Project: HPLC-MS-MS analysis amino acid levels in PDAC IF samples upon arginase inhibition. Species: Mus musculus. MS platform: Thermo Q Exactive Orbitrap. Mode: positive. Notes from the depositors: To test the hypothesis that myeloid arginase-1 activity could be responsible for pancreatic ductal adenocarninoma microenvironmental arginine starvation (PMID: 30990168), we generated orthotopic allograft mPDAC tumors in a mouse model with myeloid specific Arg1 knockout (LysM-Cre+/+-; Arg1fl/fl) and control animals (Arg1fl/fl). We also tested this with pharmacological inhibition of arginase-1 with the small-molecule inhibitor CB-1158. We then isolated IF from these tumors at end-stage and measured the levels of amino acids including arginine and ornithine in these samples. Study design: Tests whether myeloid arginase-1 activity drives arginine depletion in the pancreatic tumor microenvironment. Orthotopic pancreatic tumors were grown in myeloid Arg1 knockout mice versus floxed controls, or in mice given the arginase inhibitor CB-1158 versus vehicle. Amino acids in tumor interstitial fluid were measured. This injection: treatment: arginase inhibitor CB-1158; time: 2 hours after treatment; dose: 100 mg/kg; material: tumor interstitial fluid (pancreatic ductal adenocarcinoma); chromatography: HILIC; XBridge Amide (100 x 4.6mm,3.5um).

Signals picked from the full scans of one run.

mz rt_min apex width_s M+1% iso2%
280.1539 6.68 6.1e4 6 - -
222.2667 6.68 5.6e4 12 - -
161.9926 6.68 5.6e4 13 - -
392.9053 6.68 4.7e4 12 - -
75.0916 6.68 4.4e4 26 - -
208.0747 6.68 4.4e4 19 - -
452.9177 6.68 4.0e4 10 - -
216.0275 6.68 3.0e4 13 - -
245.2333 6.71 6.9e5 14 - -
294.9288 6.71 5.6e5 14 - -
262.9816 6.71 3.7e5 16 - -
183.0612 6.71 3.7e5 20 - -
136.0617 6.71 3.1e5 33 - -
232.2016 6.71 2.9e5 8 - -
234.9169 6.71 2.8e5 14 - -
360.9577 6.71 2.0e5 13 - -
166.0511 6.71 1.6e5 20 - -
378.0704 6.71 1.6e5 10 - -
210.2666 6.71 1.5e5 10 - -
184.0635 6.71 1.5e5 8 - -
147.1621 6.71 1.4e5 27 - -
204.2200 6.71 1.1e5 10 - -
354.9406 6.71 1.1e5 14 - -
244.2492 6.71 9.3e4 10 - -
75.0570 6.71 9.2e4 39 - -
257.2333 6.71 8.8e4 26 - -
316.9197 6.71 8.6e4 10 - -
338.9664 6.71 8.4e4 16 - -
160.9011 6.71 8.0e4 10 - -
124.0239 6.71 7.7e4 19 - -
158.9957 6.71 7.2e4 20 - -
236.9149 6.71 6.5e4 14 - -
358.0113 6.71 6.3e4 16 - -
144.9273 6.71 6.0e4 9 - -
137.1886 6.71 5.2e4 12 - -
338.9760 6.71 5.1e4 12 - -
213.1595 6.71 4.7e4 7 - -
166.9505 6.71 4.6e4 16 - -
198.9504 6.71 4.5e4 16 - -
255.9891 6.71 4.4e4 13 - -
176.8753 6.71 4.1e4 10 - -
395.9671 6.71 4.1e4 12 - -
153.2089 6.71 4.0e4 24 - -
233.0586 6.71 3.6e4 10 - -
319.9812 6.71 3.5e4 12 - -
89.0706 6.71 3.2e4 32 - -
282.9478 6.71 2.9e4 9 - -
202.9690 6.73 6.0e5 13 - -
212.9571 6.73 5.2e5 7 - -
163.1088 6.73 4.2e5 10 - -
186.9951 6.73 3.2e5 13 - -
201.0647 6.73 2.9e5 7 - -
284.1254 6.73 2.9e5 7 - -
120.1032 6.73 2.6e5 10 - -
185.0909 6.73 2.3e5 8 - -
205.0638 6.73 2.1e5 11 - -
175.9987 6.73 2.0e5 10 - -
284.9719 6.73 1.2e5 8 - -
300.9457 6.73 1.2e5 12 - -
160.0248 6.73 1.1e5 8 - -
296.9269 6.73 1.1e5 13 - -
295.0342 6.73 1.0e5 7 - -
436.9432 6.73 9.7e4 13 - -
332.9900 6.73 9.4e4 6 - -
78.9556 6.73 8.9e4 12 - -
247.0036 6.73 8.8e4 14 - -
227.2227 6.73 8.5e4 29 - -
137.7972 6.73 8.5e4 8 - -
226.0816 6.73 8.4e4 6 - -
317.0160 6.73 8.0e4 7 - -
344.9837 6.73 8.0e4 11 - -
182.0257 6.73 7.8e4 22 - -
238.9815 6.73 7.8e4 16 - -
214.9553 6.73 7.0e4 6 - -
227.9698 6.73 6.6e4 8 - -
420.9689 6.73 5.3e4 13 - -
204.0156 6.73 5.3e4 19 - -
243.9438 6.73 5.2e4 8 - -
234.9388 6.73 4.9e4 6 - -
323.0018 6.73 4.9e4 11 - -
204.9672 6.73 4.8e4 13 - -
240.0153 6.73 4.5e4 14 - -
132.0767 6.73 4.2e4 13 - -
304.0076 6.73 4.2e4 10 - -
264.9754 6.73 3.8e4 12 - -
282.0256 6.73 3.6e4 11 - -
87.0916 6.73 3.1e4 40 - -
196.9833 6.75 7.9e5 7 - -
200.0539 6.75 5.3e5 8 - -
311.0395 6.75 4.2e5 8 10 -
225.0716 6.75 2.7e5 19 - -
276.0399 6.75 2.7e5 8 - -
181.0097 6.75 2.6e5 8 - -
295.0656 6.75 2.2e5 10 - -
184.0452 6.75 1.9e5 19 - -
235.0134 6.75 1.7e5 8 - -
177.0744 6.75 1.0e5 8 - -
136.3002 6.75 8.5e4 7 - -
114.0696 6.75 7.7e4 11 - -
288.0601 6.75 6.9e4 6 - -
